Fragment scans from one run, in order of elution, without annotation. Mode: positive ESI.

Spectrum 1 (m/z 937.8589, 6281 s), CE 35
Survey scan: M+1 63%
417.248 100; 418.270 49; 431.028 24; 432.175 10; 435.175 14; 473.359 10; 693.043 11; 888.925 11; 903.546 9; 920.639 9

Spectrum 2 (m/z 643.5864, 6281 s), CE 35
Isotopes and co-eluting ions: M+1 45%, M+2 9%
357.168 24; 373.096 62; 444.830 21; 447.880 28; 563.129 24; 577.418 67; 579.482 21; 613.326 28; 626.449 100; 627.451 49

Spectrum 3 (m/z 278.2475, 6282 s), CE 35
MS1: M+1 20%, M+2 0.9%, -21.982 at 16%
91.011 15; 94.993 33; 97.947 18; 119.046 20; 123.094 14; 133.074 15; 147.064 16; 189.196 41; 207.142 100; 260.288 22

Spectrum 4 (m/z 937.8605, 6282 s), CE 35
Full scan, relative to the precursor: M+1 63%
417.194 100; 431.081 67; 435.258 19; 447.427 13; 449.214 12; 472.085 11; 685.601 17; 781.745 9; 893.240 8; 919.417 12

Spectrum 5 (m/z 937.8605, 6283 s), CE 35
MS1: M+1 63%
417.174 97; 418.023 64; 428.997 42; 431.328 100; 432.360 50; 449.354 59; 637.813 25; 779.827 30; 863.015 33; 889.729 22

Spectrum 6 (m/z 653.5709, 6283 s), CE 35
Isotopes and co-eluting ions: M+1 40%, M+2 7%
200.786 25; 285.311 21; 299.117 14; 355.026 13; 369.251 15; 373.186 37; 383.286 100; 389.293 19; 401.308 15; 623.824 16

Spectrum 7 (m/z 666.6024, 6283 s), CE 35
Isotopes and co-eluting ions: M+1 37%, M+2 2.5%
371.423 21; 389.215 21; 531.296 42; 582.354 29; 596.308 100; 597.097 25; 621.307 24; 622.453 24; 649.094 59; 651.231 21

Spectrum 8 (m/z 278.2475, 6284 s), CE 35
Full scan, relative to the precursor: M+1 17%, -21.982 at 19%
94.927 41; 97.899 42; 119.056 14; 124.002 17; 133.041 33; 147.080 17; 189.183 33; 207.085 100; 224.252 51; 260.192 25

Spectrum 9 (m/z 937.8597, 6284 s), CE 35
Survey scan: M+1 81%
417.129 100; 431.079 41; 435.338 26; 440.991 12; 669.414 17; 685.532 47; 751.852 11; 841.911 14; 884.298 15; 918.562 13

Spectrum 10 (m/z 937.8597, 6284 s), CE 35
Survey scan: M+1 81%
417.214 100; 418.261 28; 431.107 89; 432.412 25; 435.187 12; 612.456 15; 685.775 38; 686.694 12; 839.645 17; 920.466 22

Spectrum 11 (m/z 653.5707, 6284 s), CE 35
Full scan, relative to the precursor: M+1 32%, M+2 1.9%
201.143 29; 355.297 22; 373.264 21; 383.385 100; 389.268 31; 401.144 36; 483.742 20; 543.566 35; 609.436 24; 635.583 66

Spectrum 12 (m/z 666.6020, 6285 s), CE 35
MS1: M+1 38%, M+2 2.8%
412.353 20; 429.397 17; 461.032 17; 493.229 17; 582.446 72; 595.753 21; 596.487 100; 649.033 66; 649.743 50; 650.452 20

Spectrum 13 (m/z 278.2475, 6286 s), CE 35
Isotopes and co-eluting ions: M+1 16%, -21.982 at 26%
94.964 34; 97.862 38; 109.053 17; 118.948 17; 133.030 15; 147.066 16; 189.183 24; 207.074 100; 224.264 46; 260.287 22

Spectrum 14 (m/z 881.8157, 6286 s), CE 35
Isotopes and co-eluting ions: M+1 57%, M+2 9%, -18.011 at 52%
596.401 55; 625.620 100; 626.649 47; 656.645 53; 679.073 39; 783.879 43; 814.353 38; 837.313 44; 850.044 41; 863.905 65

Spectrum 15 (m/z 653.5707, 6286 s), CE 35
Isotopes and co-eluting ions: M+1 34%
355.439 22; 369.296 28; 383.257 100; 389.343 30; 401.193 33; 417.433 13; 457.476 19; 543.540 13; 635.456 42; 636.349 14

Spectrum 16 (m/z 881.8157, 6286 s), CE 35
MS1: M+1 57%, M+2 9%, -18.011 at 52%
357.010 46; 373.296 43; 493.406 45; 521.475 67; 627.463 49; 657.331 77; 797.407 46; 801.258 61; 833.354 49; 864.288 100

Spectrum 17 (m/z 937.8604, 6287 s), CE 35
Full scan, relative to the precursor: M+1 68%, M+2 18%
417.213 100; 418.279 50; 419.257 27; 430.896 36; 432.192 31; 433.238 28; 435.011 23; 450.316 13; 686.659 37; 921.806 17

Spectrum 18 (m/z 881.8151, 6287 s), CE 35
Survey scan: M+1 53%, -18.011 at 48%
497.519 27; 555.374 38; 625.479 26; 626.673 26; 627.625 35; 644.270 27; 795.731 27; 845.223 43; 863.478 100; 865.955 30

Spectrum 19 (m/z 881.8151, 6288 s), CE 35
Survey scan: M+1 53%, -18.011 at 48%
323.133 49; 600.397 50; 627.386 49; 657.482 67; 663.879 54; 754.836 70; 819.607 54; 833.431 51; 864.345 100; 865.870 56

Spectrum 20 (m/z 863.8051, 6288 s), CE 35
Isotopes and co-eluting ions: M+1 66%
373.306 100; 374.356 14; 390.655 20; 611.474 24; 625.680 62; 626.433 14; 643.056 15; 717.628 8; 828.540 10; 845.696 10

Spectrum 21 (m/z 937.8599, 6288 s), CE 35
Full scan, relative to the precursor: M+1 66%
417.110 58; 418.134 100; 419.137 24; 431.135 41; 432.218 36; 433.193 35; 685.506 25; 686.638 19; 687.546 11; 921.544 18

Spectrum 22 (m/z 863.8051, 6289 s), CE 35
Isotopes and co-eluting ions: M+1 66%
265.192 18; 373.317 100; 374.271 27; 391.113 22; 393.166 17; 623.683 19; 625.573 54; 626.483 19; 643.118 15; 846.036 15

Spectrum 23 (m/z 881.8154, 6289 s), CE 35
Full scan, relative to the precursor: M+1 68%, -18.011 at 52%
527.009 86; 528.196 64; 550.767 88; 626.429 99; 642.935 100; 677.183 72; 683.446 71; 835.986 69; 845.726 64; 863.194 91

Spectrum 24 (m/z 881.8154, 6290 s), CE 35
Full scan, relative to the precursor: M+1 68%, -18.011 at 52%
521.363 59; 551.701 27; 657.383 38; 662.454 27; 719.286 43; 797.548 47; 815.750 87; 820.612 31; 847.038 75; 864.657 100

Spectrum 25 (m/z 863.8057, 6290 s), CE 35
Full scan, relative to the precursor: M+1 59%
371.371 11; 373.359 100; 374.294 33; 414.261 10; 612.172 11; 625.350 62; 625.981 14; 676.023 13; 792.433 9; 800.726 10

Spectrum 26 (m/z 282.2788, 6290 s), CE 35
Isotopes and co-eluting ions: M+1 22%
135.095 4; 142.016 4; 149.103 6; 151.035 3; 163.076 8; 165.028 5; 177.165 4; 212.270 4; 247.259 78; 265.209 100

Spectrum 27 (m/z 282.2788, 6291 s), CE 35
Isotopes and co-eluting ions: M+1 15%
135.085 3; 149.089 4; 163.158 4; 176.992 3; 184.176 4; 191.141 3; 198.166 3; 226.271 3; 247.208 69; 265.253 100

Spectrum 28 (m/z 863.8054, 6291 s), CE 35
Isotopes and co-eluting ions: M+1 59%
271.152 40; 392.358 58; 414.994 28; 607.632 38; 615.577 32; 625.493 100; 627.407 29; 635.498 29; 814.835 35; 845.809 34

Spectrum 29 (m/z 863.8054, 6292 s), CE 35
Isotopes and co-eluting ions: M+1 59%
371.345 20; 373.287 100; 374.294 19; 389.919 9; 390.807 40; 625.429 29; 626.534 19; 643.052 8; 675.659 14; 797.730 12

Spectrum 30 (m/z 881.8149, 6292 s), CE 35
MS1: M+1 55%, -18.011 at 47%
553.436 38; 592.814 29; 681.532 24; 689.589 37; 700.676 27; 799.689 22; 809.477 44; 816.476 41; 825.699 35; 866.085 100

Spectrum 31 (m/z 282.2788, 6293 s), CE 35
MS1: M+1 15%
149.035 5; 163.103 5; 177.161 3; 184.129 3; 191.195 4; 198.201 5; 212.182 3; 226.279 3; 247.241 74; 265.197 100

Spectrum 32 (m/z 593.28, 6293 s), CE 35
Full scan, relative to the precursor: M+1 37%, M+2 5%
533.293 100; 534.335 29; 561.592 2; 565.402 3; 575.366 3

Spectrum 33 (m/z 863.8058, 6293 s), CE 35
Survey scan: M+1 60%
271.144 13; 355.183 17; 371.221 16; 373.237 100; 390.878 37; 611.752 13; 625.994 38; 643.861 15; 665.775 14; 847.375 16

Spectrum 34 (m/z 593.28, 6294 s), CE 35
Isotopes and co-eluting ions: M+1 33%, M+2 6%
533.341 100; 534.358 31; 547.407 2; 565.416 3; 575.364 4

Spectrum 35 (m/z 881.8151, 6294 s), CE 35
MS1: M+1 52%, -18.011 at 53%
629.733 36; 635.942 59; 680.306 33; 689.559 26; 725.895 33; 779.931 37; 799.822 25; 823.790 35; 861.074 24; 865.590 100

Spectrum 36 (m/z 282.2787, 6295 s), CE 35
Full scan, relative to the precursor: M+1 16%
136.968 3; 149.176 3; 153.190 2; 164.116 5; 170.222 3; 177.994 4; 181.978 3; 226.736 3; 265.192 11; 266.231 100

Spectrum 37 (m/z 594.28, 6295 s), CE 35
330.348 5; 473.322 2; 533.346 100; 534.430 35; 535.474 6; 565.351 4; 575.321 4; 576.729 68

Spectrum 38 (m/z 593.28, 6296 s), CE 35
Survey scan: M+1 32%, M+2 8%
533.349 100; 534.380 31; 565.403 2; 575.343 4

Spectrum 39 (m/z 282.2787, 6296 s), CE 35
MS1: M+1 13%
111.089 3; 149.131 3; 163.198 5; 164.052 3; 177.898 6; 185.147 3; 227.188 4; 248.306 67; 265.258 20; 266.233 100

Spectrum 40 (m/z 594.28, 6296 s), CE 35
330.316 4; 533.367 100; 534.412 40; 535.503 5; 561.361 2; 565.383 4; 575.447 4; 576.665 57

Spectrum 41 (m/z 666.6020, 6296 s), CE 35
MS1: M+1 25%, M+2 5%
492.481 16; 530.287 16; 581.208 33; 581.979 15; 588.744 18; 617.487 55; 628.351 12; 634.691 24; 648.646 100; 649.522 20

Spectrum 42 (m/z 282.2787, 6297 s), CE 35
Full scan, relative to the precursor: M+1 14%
110.918 3; 136.142 2; 164.056 3; 178.123 3; 192.146 3; 226.195 2; 227.233 5; 248.172 74; 265.225 8; 266.215 100

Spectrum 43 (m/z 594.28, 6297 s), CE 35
330.384 4; 533.369 100; 534.366 38; 535.506 6; 547.465 2; 561.335 2; 565.367 4; 575.338 2; 576.669 54

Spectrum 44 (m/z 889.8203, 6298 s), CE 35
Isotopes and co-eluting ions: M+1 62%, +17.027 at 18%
371.449 24; 373.367 100; 374.254 65; 391.132 29; 625.375 69; 669.832 25; 679.971 26; 753.455 51; 843.399 42; 871.513 63

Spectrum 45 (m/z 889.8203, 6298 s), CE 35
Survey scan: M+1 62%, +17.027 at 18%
371.750 100; 373.396 34; 374.343 45; 622.041 38; 625.379 28; 667.396 31; 711.495 61; 804.602 82; 825.642 50; 858.493 30

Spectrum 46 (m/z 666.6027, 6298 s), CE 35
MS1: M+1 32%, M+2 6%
283.000 38; 286.326 48; 334.120 22; 415.098 37; 485.427 24; 607.473 26; 617.271 30; 630.896 35; 648.634 100; 649.458 30

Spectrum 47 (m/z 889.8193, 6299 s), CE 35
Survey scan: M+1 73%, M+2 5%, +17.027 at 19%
373.180 100; 390.858 11; 397.118 9; 465.296 14; 536.456 10; 625.103 27; 625.705 34; 753.398 59; 763.629 10; 804.136 10

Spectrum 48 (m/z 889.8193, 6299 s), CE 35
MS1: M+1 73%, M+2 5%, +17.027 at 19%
373.268 100; 374.220 27; 391.426 21; 409.022 10; 475.023 11; 607.744 9; 625.696 58; 626.719 32; 642.586 15; 713.398 10

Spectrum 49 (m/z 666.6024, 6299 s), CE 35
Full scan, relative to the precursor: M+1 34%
413.355 21; 514.664 12; 553.094 11; 555.779 9; 581.553 14; 610.612 12; 617.265 15; 635.479 24; 648.637 100; 649.504 21

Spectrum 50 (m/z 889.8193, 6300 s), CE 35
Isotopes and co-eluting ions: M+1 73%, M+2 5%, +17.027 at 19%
301.316 51; 373.409 100; 375.297 40; 626.535 40; 749.606 70; 755.490 52; 831.932 49; 846.372 31; 856.499 74; 874.786 49

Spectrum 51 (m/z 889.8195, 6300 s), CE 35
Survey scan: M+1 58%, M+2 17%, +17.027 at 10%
372.381 13; 373.384 72; 374.337 27; 625.605 100; 626.610 30; 651.396 12; 753.454 16; 757.984 14; 763.991 13; 871.672 33

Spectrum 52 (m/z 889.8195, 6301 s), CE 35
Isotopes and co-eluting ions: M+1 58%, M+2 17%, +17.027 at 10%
373.141 100; 374.335 28; 389.318 9; 391.206 28; 515.370 12; 625.529 56; 626.500 13; 643.366 19; 644.061 10; 754.380 17

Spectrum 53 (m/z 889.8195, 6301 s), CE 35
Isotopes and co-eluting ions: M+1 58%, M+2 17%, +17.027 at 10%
329.304 17; 373.324 100; 374.420 32; 375.323 33; 391.000 31; 394.234 16; 626.039 43; 626.674 95; 627.532 63; 873.278 27

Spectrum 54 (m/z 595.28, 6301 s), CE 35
313.323 3; 330.357 7; 533.344 8; 534.386 78; 535.423 19; 536.295 3; 566.449 3; 576.668 100; 577.671 45; 578.525 2

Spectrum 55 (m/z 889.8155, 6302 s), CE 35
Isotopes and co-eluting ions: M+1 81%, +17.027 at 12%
372.743 15; 374.245 100; 375.368 97; 392.263 29; 599.233 16; 626.653 36; 627.683 13; 696.734 15; 710.392 13; 807.274 9

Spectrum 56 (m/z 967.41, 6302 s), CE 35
341.240 20; 346.119 31; 397.219 47; 401.142 43; 470.964 25; 644.631 24; 648.532 32; 654.155 26; 681.828 25; 948.977 100

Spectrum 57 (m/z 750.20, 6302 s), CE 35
242.109 21; 360.687 60; 483.136 34; 496.180 38; 497.232 21; 529.622 100; 690.377 23; 692.003 51; 713.975 45; 738.585 34

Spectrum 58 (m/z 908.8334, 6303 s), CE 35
350.735 20; 484.568 11; 651.896 100; 652.641 23; 736.305 31; 748.732 51; 751.060 31; 780.372 9; 862.365 25; 890.516 25

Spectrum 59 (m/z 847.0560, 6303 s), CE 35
337.391 6; 442.797 100; 461.249 19; 502.849 11; 533.694 19; 564.261 4; 751.173 15; 783.034 21; 800.453 23; 828.155 26

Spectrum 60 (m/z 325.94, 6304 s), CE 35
255.181 5; 268.251 18; 269.234 100; 270.052 4; 280.783 5; 284.942 36; 287.713 8; 304.789 4; 308.067 4; 316.763 20

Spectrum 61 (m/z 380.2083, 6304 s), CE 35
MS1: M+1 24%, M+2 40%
339.177 100

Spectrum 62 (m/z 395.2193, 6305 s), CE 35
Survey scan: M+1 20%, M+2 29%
313.122 4; 354.097 100

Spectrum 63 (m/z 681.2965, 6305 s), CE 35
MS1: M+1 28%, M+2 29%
279.001 56; 308.933 10; 338.724 16; 399.083 42; 501.116 11; 519.251 23; 561.136 100; 621.109 87; 645.072 5; 662.899 10

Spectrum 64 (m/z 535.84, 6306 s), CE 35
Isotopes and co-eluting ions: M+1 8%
364.237 27; 454.320 50; 489.875 26; 494.251 100; 494.983 44; 507.664 20; 513.317 20; 514.699 38; 516.057 22; 517.267 44

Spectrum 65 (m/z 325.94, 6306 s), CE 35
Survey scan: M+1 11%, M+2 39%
268.230 32; 269.228 100; 284.724 13; 287.939 4; 289.196 3; 296.781 13; 302.808 6; 305.956 7; 307.953 9; 314.214 7

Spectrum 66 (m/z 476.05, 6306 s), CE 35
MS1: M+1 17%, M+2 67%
331.715 39; 342.047 36; 385.925 37; 412.253 100; 418.322 46; 447.955 65; 451.899 67; 453.748 45; 455.119 84; 466.690 42

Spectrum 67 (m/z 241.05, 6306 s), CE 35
170.166 14; 196.920 35; 199.921 52; 200.868 14; 212.979 71; 213.944 23; 217.850 34; 223.278 24; 224.140 100; 231.927 45

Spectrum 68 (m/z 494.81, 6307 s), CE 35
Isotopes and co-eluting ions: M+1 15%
453.892 100; 471.535 10

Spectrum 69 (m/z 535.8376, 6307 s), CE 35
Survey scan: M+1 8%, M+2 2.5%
454.020 68; 488.860 44; 489.726 40; 494.353 100; 495.469 55; 497.982 41; 505.071 50; 506.265 53; 508.613 53; 514.542 90

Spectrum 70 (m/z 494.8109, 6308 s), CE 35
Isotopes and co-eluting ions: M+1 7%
453.811 100; 471.414 8

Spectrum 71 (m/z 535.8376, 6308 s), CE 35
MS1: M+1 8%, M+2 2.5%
423.989 59; 455.151 39; 478.213 25; 492.909 30; 495.860 100; 511.029 26; 515.420 47; 516.400 45; 519.075 22; 520.245 31

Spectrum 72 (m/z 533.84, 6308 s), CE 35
443.288 66; 451.966 100; 492.069 59; 492.763 73; 498.175 55; 503.958 70; 510.086 52; 512.823 76; 513.427 79; 524.499 84

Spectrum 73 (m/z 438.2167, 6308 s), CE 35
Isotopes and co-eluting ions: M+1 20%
276.075 65; 339.980 54; 341.933 49; 396.851 53; 399.979 47; 401.971 78; 408.878 44; 420.014 100; 424.092 59; 428.847 47

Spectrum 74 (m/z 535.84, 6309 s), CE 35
445.045 40; 454.045 34; 483.298 29; 489.779 82; 491.682 32; 494.359 100; 495.601 58; 499.176 31; 503.801 42; 517.115 39

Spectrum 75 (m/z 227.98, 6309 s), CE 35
186.909 100; 207.318 8

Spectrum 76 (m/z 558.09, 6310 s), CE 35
276.051 3; 396.017 53; 438.179 30; 439.042 100; 468.057 5; 476.066 7; 497.341 3; 498.264 11; 499.031 18; 539.806 4

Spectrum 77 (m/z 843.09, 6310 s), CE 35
730.852 57; 768.618 55; 790.152 47; 804.912 57; 812.442 74; 818.424 91; 819.782 84; 824.681 76; 829.746 52; 834.606 100

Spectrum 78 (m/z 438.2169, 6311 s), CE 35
276.036 83; 282.129 17; 340.038 24; 341.993 32; 395.366 20; 400.048 36; 401.846 100; 416.884 29; 420.177 61; 428.810 34

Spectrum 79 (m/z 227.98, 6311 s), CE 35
186.841 100; 209.948 2

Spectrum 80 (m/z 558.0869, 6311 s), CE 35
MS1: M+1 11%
378.047 5; 395.430 4; 396.037 51; 438.174 37; 439.137 100; 468.005 5; 498.156 11; 499.073 18; 539.433 3; 540.136 5

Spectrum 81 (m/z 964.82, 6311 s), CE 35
330.653 100; 747.199 66; 780.309 78; 808.049 38; 830.627 40; 851.899 61; 890.393 38; 903.455 41; 928.192 58; 946.146 38

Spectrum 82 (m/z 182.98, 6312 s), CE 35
141.829 100; 164.973 3

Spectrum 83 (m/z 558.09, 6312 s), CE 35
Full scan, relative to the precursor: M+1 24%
276.258 5; 378.029 5; 396.088 58; 438.249 47; 439.063 100; 467.986 6; 497.979 7; 498.955 24; 537.388 5; 540.058 8

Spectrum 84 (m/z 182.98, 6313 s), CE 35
141.856 100; 164.919 4

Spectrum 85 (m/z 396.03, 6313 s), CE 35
215.985 24; 233.992 100; 276.023 92; 294.004 15; 306.018 24; 336.062 93; 337.011 30; 338.041 16; 354.297 34; 377.972 65

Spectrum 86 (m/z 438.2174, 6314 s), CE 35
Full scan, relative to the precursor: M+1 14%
276.126 55; 397.037 95; 400.025 40; 402.136 39; 404.450 18; 416.888 66; 418.093 19; 418.756 17; 420.187 100; 420.930 19

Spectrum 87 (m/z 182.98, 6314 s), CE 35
141.873 100; 164.921 2

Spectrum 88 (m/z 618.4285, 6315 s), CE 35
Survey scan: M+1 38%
336.159 100; 439.151 9; 462.234 9; 499.005 8; 547.161 10; 552.892 7; 559.171 10; 576.682 18; 588.616 6; 598.041 6

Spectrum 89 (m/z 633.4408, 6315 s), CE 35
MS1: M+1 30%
471.222 58; 558.669 100; 585.645 54; 587.108 86; 589.568 70; 595.711 98; 605.027 87; 609.019 82; 610.253 77; 615.038 33

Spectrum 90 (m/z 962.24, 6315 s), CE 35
601.444 100

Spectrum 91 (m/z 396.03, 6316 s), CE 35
233.993 100; 276.060 95; 284.048 17; 306.022 28; 336.018 99; 336.942 45; 338.129 20; 354.115 29; 355.786 21; 378.047 68

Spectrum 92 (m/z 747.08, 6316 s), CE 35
599.486 47; 618.196 47; 626.034 100; 641.025 56; 666.907 43; 689.089 39; 700.033 65; 709.274 37; 710.673 38; 743.694 91

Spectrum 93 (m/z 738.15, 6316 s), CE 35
485.886 21; 647.842 71; 663.604 100; 691.374 53; 692.004 34; 696.648 21; 703.519 38; 710.855 32; 728.682 30; 729.827 58

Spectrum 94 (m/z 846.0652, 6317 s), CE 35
635.311 60; 654.446 68; 723.334 86; 756.710 57; 757.526 60; 771.516 56; 786.134 79; 805.564 59; 812.005 95; 840.068 100

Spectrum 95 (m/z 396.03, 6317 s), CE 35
215.840 16; 234.022 78; 276.020 100; 294.045 16; 306.072 25; 336.093 78; 337.049 33; 338.100 16; 354.321 19; 377.984 42

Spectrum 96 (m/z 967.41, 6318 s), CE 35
601.887 34; 674.614 42; 675.420 50; 854.463 78; 875.058 80; 913.661 100; 920.530 66; 925.865 36; 940.107 50; 948.556 75

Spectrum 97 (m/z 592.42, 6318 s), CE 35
238.114 7; 252.078 6; 266.179 3; 334.136 5; 336.122 100; 533.038 4; 550.705 5; 568.806 3; 571.281 7; 573.482 3

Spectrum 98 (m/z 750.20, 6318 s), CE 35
542.896 17; 631.876 24; 676.781 3; 678.403 12; 684.575 26; 689.570 13; 702.840 26; 704.334 100; 708.526 45; 731.196 11

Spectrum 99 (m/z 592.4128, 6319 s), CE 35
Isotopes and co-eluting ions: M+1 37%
238.112 6; 252.157 7; 334.188 12; 336.154 100; 533.353 7; 550.695 4; 562.748 4; 571.124 3; 574.043 5; 580.343 3

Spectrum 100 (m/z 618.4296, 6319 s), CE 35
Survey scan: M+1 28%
238.126 8; 252.203 7; 336.197 100; 518.526 11; 559.527 17; 580.400 7; 595.544 8; 597.604 13; 599.113 12; 604.705 12

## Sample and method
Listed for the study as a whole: food metagenome, blank sample
Instrument: LTQ-FT (Thermo Fisher Scientific)
Sample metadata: food: Pork sausage Vienna; organism: food metagenome
Study: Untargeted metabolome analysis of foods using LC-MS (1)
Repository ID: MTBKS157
